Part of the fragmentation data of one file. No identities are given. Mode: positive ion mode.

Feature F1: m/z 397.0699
(285.0541, 1000) (313.0490, 866) (327.0646, 577) (341.0446, 478) (299.0697, 332) (367.0588, 33) (341.0793, 27)

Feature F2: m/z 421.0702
(285.0541, 1000) (313.0493, 895) (327.0646, 567) (341.0446, 477) (299.0697, 307) (367.0596, 41) (341.0803, 33)

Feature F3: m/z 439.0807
(285.0541, 1000) (313.0490, 866) (327.0646, 577) (341.0446, 478) (299.0697, 332) (367.0588, 33) (341.0793, 27)

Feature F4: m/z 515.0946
(285.0541, 1000) (313.0493, 895) (327.0646, 567) (341.0446, 477) (299.0697, 307) (367.0596, 41) (341.0803, 33)

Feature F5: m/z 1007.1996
(285.0541, 1000) (313.0490, 866) (327.0646, 577) (341.0446, 478) (299.0697, 332) (367.0588, 33) (341.0793, 27)

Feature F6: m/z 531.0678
(285.0541, 1000) (313.0490, 866) (327.0646, 577) (341.0446, 478) (299.0697, 332) (367.0588, 33) (341.0793, 27)

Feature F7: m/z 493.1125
(285.0541, 1000) (313.0490, 866) (327.0646, 577) (341.0446, 478) (299.0697, 332) (367.0588, 33) (341.0793, 27)

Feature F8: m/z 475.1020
(285.0541, 1000) (313.0490, 866) (327.0646, 577) (341.0446, 478) (299.0697, 332) (367.0588, 33) (341.0793, 27)

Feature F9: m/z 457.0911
(285.0541, 1000) (313.0490, 866) (327.0646, 577) (341.0446, 478) (299.0697, 332) (367.0588, 33) (341.0793, 27)

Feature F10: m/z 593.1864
(285.0757, 1000) (242.0573, 110)

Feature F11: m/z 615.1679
(285.0757, 1000) (242.0573, 110)

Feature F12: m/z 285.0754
(285.0753, 1000) (242.0571, 136)
